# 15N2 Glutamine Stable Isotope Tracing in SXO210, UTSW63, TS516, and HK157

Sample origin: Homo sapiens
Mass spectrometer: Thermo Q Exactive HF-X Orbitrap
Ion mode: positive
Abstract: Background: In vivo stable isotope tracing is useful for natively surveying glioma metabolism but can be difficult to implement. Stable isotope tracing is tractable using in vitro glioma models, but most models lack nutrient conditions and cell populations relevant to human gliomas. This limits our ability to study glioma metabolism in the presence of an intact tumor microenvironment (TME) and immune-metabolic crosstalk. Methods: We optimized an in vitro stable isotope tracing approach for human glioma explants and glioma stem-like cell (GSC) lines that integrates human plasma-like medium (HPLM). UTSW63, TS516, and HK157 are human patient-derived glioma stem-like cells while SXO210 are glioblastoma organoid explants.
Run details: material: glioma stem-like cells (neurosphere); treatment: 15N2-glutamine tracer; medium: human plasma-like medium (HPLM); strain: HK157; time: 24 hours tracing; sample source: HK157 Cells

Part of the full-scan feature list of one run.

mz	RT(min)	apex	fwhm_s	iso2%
226.083	4.53	1.1e5	7	-
85.028	4.53	8.1e4	13	-
186.221	4.53	5.1e4	12	-
113.059	4.53	2.8e4	29	-
180.101	4.53	2.8e4	12	-
312.981	4.53	2.7e4	20	-
125.096	4.53	2.6e4	9	-
584.354	4.53	2.4e4	11	-
248.065	4.53	2.4e4	8	-
308.008	4.53	2.3e4	32	-
210.109	4.55	3.4e5	8	-
170.117	4.55	2.4e5	7	-
148.042	4.55	1.2e5	8	-
188.127	4.55	9.2e4	8	-
124.112	4.55	4.2e4	8	-
240.206	4.55	2.7e4	26	-
95.024	4.55	2.4e4	12	-
142.122	4.57	6.9e4	15	-
270.153	4.57	5.0e4	8	-
107.085	4.57	4.0e4	16	-
628.379	4.57	2.4e4	14	-
135.080	4.57	2.3e4	8	-
156.113	4.57	2.3e4	25	-
228.006	4.57	2.2e4	18	-
188.200	4.59	1.7e5	22	-
185.164	4.59	1.1e5	35	-
275.109	4.59	8.5e4	9	-
253.127	4.59	5.3e4	8	-
366.102	4.59	4.6e4	8	-
250.024	4.59	3.2e4	16	-
150.026	4.59	2.7e4	12	-
112.895	4.61	2.8e5	165	-
344.120	4.61	9.3e4	10	-
187.126	4.61	5.1e4	6	-
154.019	4.61	4.3e4	7	-
174.003	4.61	4.3e4	6	-
109.076	4.61	4.0e4	10	-
129.102	4.61	3.5e4	18	-
364.879	4.61	3.4e4	20	-
200.183	4.61	2.1e4	9	-
254.047	4.62	9.5e4	73	-
224.840	4.62	8.7e4	9	-
320.872	4.62	5.6e4	61	-
158.029	4.62	4.2e4	8	-
297.081	4.62	3.4e4	18	-
153.091	4.62	2.6e4	33	-
112.086	4.64	1.6e5	68	-
172.118	4.64	8.8e4	9	-
142.116	4.64	5.1e4	41	-
190.107	4.64	4.6e4	13	-
249.106	4.64	4.3e4	5	-
277.190	4.64	4.2e4	22	-
153.138	4.64	3.6e4	20	-
85.039	4.64	3.4e4	12	-
211.136	4.64	3.1e4	30	-
212.032	4.64	2.2e4	12	-
228.122	4.66	3.1e4	9	-
114.063	4.68	1.4e5	12	-
335.173	4.68	4.2e4	6	-
251.053	4.68	3.9e4	35	-
262.068	4.68	3.9e4	12	-
164.091	4.68	3.8e4	10	-
202.216	4.68	3.3e4	43	-
276.179	4.68	3.2e4	8	-
210.133	4.70	3.6e5	41	-
222.121	4.70	1.2e5	9	-
186.123	4.70	9.3e4	74	-
302.055	4.70	4.1e4	7	-
499.071	4.70	2.7e4	36	-
222.096	4.70	2.5e4	7	-
166.072	4.72	6.6e4	7	-
474.151	4.72	4.4e4	9	-
465.204	4.72	3.9e4	6	-
270.015	4.72	3.6e4	9	-
383.004	4.72	2.6e4	8	-
140.037	4.74	3.1e5	9	-
282.052	4.74	3.0e5	9	-
210.079	4.74	3.0e5	9	-
266.079	4.74	2.6e5	9	-
126.066	4.74	1.2e5	8	-
298.026	4.74	1.2e5	11	-
248.034	4.74	9.9e4	8	-
232.060	4.74	6.8e4	8	-
172.115	4.74	4.0e4	37	-
483.097	4.74	3.9e4	34	-
443.222	4.74	3.7e4	5	-
182.190	4.74	3.6e4	25	-
367.029	4.74	3.4e4	11	-
263.109	4.74	3.4e4	8	-
93.044	4.74	3.1e4	6	-
194.997	4.74	2.9e4	18	-
131.117	4.74	2.6e4	12	-
329.074	4.74	2.4e4	7	-
122.081	4.76	3.3e5	83	-
95.060	4.76	2.2e5	88	-
280.168	4.76	1.9e5	8	-
212.175	4.76	1.0e5	56	-
268.131	4.76	5.8e4	8	-
284.050	4.76	2.7e4	7	-
162.075	4.76	2.6e4	52	-
